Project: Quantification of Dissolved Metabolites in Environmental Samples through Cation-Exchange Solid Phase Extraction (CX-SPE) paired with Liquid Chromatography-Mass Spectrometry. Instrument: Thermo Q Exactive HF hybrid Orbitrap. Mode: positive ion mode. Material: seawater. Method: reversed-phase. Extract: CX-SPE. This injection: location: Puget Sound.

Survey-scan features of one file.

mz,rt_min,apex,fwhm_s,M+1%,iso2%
169.977,0.84,1.8e5,9,-,-
205.010,0.84,1.1e5,4,-,-
132.004,0.84,1.1e5,10,-,-
172.153,0.84,8.9e4,5,-,-
165.091,0.84,7.7e4,5,-,-
111.985,0.84,7.4e4,4,-,-
113.079,0.84,7.1e4,4,-,-
347.145,0.84,6.4e4,3,-,-
202.017,0.84,4.0e5,2,-,-
116.002,0.84,3.5e5,9,-,-
194.118,0.84,1.1e5,6,-,-
360.036,0.84,9.8e4,6,-,-
101.035,0.84,9.1e4,6,-,-
234.947,0.84,8.9e4,8,-,-
294.000,0.84,6.8e4,5,-,-
313.159,0.84,6.3e4,2,-,-
111.056,0.85,4.3e5,5,-,-
130.967,0.85,2.3e5,7,-,-
339.069,0.85,2.1e5,7,-,-
129.052,0.85,1.9e5,7,-,-
473.005,0.85,6.7e4,3,-,-
127.062,0.85,2.8e5,3,-,-
112.018,0.85,1.2e5,7,-,-
174.954,0.85,9.4e4,6,-,-
99.081,0.85,8.5e4,4,-,-
114.039,0.85,7.8e4,4,-,-
130.065,0.85,7.7e4,2,-,-
125.038,0.85,7.1e4,4,-,-
163.133,0.86,2.6e5,45,-,-
167.548,0.86,2.5e5,6,-,-
213.969,0.86,9.7e4,5,-,-
180.984,0.86,7.8e4,3,-,-
162.007,0.86,1.3e5,7,-,-
191.023,0.86,1.2e5,6,-,-
100.025,0.86,1.2e5,6,-,-
138.996,0.86,6.8e4,3,-,-
151.035,0.87,4.1e5,9,17,19
186.956,0.87,3.6e5,6,-,-
176.972,0.87,3.1e5,6,-,-
148.977,0.87,3.0e5,7,-,-
150.014,0.87,2.9e5,9,-,-
172.956,0.87,2.5e5,8,-,-
110.522,0.87,1.4e5,3,-,-
200.972,0.87,1.2e5,9,-,-
124.048,0.87,7.1e4,2,-,-
149.060,0.87,6.8e4,5,-,-
169.960,0.87,6.5e4,5,-,-
140.640,0.87,2.3e5,2,-,-
141.510,0.87,2.3e5,2,-,-
303.122,0.87,1.9e5,2,-,-
199.127,0.87,1.6e5,6,-,-
194.167,0.87,1.6e5,1,-,-
238.156,0.87,1.4e5,1,-,-
184.540,0.87,1.3e5,7,-,-
149.940,0.87,1.2e5,6,-,-
316.053,0.87,8.8e4,2,-,-
196.170,0.87,7.3e4,4,-,-
255.944,0.87,7.1e4,3,-,-
283.150,0.88,3.7e5,2,-,-
193.161,0.88,2.5e5,2,-,-
237.151,0.88,2.4e5,2,-,-
119.066,0.88,2.0e5,2,-,-
201.055,0.88,1.9e5,2,-,-
167.548,0.88,1.7e5,2,-,-
165.046,0.88,1.6e5,3,-,-
304.129,0.88,9.7e4,2,-,-
232.120,0.88,9.7e4,5,-,-
96.077,0.88,8.3e4,3,-,-
179.030,0.88,8.0e4,2,-,-
213.924,0.88,7.9e4,4,-,-
124.097,0.88,7.4e4,3,-,-
97.515,0.88,6.4e4,2,-,-
278.122,0.88,3.2e5,2,-,-
195.959,0.88,2.3e5,5,-,-
110.009,0.88,1.2e5,6,-,-
225.026,0.88,1.1e5,2,-,-
167.963,0.88,1.1e5,8,-,-
172.977,0.88,1.0e5,5,-,-
214.254,0.88,9.2e4,2,-,-
100.510,0.88,8.8e4,5,-,-
147.990,0.88,6.6e4,4,-,-
219.047,0.89,4.3e5,117,-,-
271.990,0.89,3.9e5,2,-,-
286.159,0.89,3.8e5,1,-,-
128.019,0.89,3.4e5,5,-,-
310.978,0.89,2.7e5,2,-,-
313.017,0.89,2.5e5,2,-,-
290.001,0.89,2.5e5,2,-,-
120.981,0.89,1.8e5,3,-,-
255.044,0.89,1.4e5,2,-,-
143.118,0.89,3.5e5,2,-,-
126.092,0.89,2.8e5,2,-,-
90.948,0.89,2.3e5,4,-,-
246.145,0.89,2.0e5,3,-,-
199.107,0.89,1.5e5,2,-,-
299.985,0.89,1.3e5,2,-,-
231.995,0.89,8.7e4,2,-,-
125.079,0.90,4.1e5,2,-,-
256.137,0.90,2.7e5,1,-,-
222.882,0.90,1.7e5,6,-,-
